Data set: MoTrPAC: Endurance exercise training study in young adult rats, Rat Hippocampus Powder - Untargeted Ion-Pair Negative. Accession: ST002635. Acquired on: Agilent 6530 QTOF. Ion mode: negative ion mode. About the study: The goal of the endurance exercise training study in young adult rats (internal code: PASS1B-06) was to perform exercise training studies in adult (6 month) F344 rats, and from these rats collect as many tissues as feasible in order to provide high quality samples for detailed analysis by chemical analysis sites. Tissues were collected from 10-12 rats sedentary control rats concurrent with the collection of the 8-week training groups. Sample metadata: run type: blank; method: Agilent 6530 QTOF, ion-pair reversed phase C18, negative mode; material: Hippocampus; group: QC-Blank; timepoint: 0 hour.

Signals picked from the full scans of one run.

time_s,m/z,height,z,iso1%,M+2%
863,952.018,1.1e3,-,-,-
863,923.996,1.1e3,-,-,-
863,946.007,1.1e3,-,-,-
863,907.011,6.9e2,-,-,-
864,1179.051,1.6e3,-,-,-
864,1109.049,1.4e3,-,-,-
864,1067.037,1.3e3,-,-,-
864,963.010,1.1e3,-,-,-
864,942.035,9.9e2,-,-,-
865,1041.037,1.4e3,-,-,-
865,391.290,1.3e3,-,-,-
865,975.015,8.5e2,-,-,-
865,923.024,7.0e2,-,-,-
866,1053.004,1.7e3,-,-,-
866,787.231,1.7e3,-,-,-
866,1192.029,1.7e3,-,-,-
866,1130.014,1.6e3,-,-,-
866,1195.021,1.5e3,-,-,-
866,1025.002,1.5e3,-,-,-
866,1068.023,1.4e3,-,-,-
866,1084.023,1.4e3,-,-,-
866,383.123,1.4e3,-,-,-
866,1187.019,1.4e3,-,-,-
866,1055.018,1.3e3,-,-,-
866,892.981,1.2e3,-,-,-
866,1127.123,1.2e3,-,-,-
866,939.005,1.1e3,-,-,-
866,1023.006,1.1e3,-,-,-
866,957.002,8.5e2,-,-,-
867,1106.016,1.7e3,-,-,-
867,379.145,1.7e3,-,-,-
867,1010.009,1.5e3,-,-,-
867,1158.021,1.5e3,-,-,-
867,638.047,1.5e3,-,-,-
867,474.964,1.3e3,-,-,-
867,808.994,9.5e2,-,-,-
867,873.998,6.5e2,-,-,-
867,635.987,6.1e2,-,-,-
868,1132.029,1.6e3,-,-,-
868,1112.014,1.5e3,-,-,-
868,1064.013,1.4e3,-,-,-
868,1000.006,1.3e3,1,86,-
868,1069.004,1.3e3,-,-,-
868,995.989,1.3e3,-,-,-
868,1157.011,1.3e3,-,-,-
868,553.990,9.7e2,-,-,-
868,913.999,9.6e2,-,-,-
868,1016.997,8.3e2,-,-,-
868,896.008,7.2e2,-,-,-
868,927.015,6.9e2,-,-,-
869,1082.001,1.7e3,-,-,-
869,1066.026,1.6e3,-,-,-
869,1058.023,1.6e3,-,-,-
869,1138.018,1.6e3,-,-,-
869,1022.013,1.4e3,-,-,-
869,822.590,1.4e3,-,-,-
869,1064.996,1.2e3,-,-,-
869,63.992,1.1e3,-,-,-
869,1044.999,1.1e3,-,-,-
869,1056.999,9.8e2,-,-,-
869,916.009,8.6e2,-,-,-
869,1147.898,7.8e2,-,-,-
869,1188.166,7.7e2,-,-,-
869,925.998,7.4e2,-,-,-
869,969.006,7.1e2,-,-,-
869,937.011,6.6e2,-,-,-
870,1072.021,1.6e3,-,-,-
870,1002.010,1.6e3,-,-,-
870,472.327,1.6e3,-,-,-
870,868.041,1.6e3,-,-,-
870,1122.029,1.5e3,-,-,-
870,1028.011,1.5e3,1,78,92
870,952.011,1.5e3,-,-,-
870,1148.027,1.5e3,-,-,-
870,1005.005,1.3e3,1,96,-
870,1050.011,1.3e3,-,-,-
870,1048.022,1.3e3,-,-,-
870,974.010,1.2e3,-,-,-
870,387.017,1.1e3,-,-,-
870,1067.014,1.1e3,-,-,-
870,967.016,9.5e2,-,-,-
870,934.008,9.4e2,-,-,-
870,964.995,9.1e2,-,-,-
870,1009.020,7.9e2,-,-,-
870,557.272,7.3e2,-,-,-
870,918.003,7.3e2,-,-,-
871,981.996,1.7e3,-,-,-
871,1118.024,1.7e3,-,-,-
871,986.003,1.5e3,-,-,-
871,485.268,1.5e3,-,-,-
871,1137.014,1.4e3,-,-,-
871,975.999,1.2e3,-,-,-
871,1026.015,1.2e3,-,-,-
871,1094.996,1.1e3,-,-,-
871,1133.016,9.9e2,-,-,-
871,955.009,8.8e2,-,-,-
871,825.991,8.4e2,-,-,-
871,974.996,8.2e2,-,-,-
871,1124.173,7.8e2,-,-,-
871,389.991,7.6e2,-,-,-
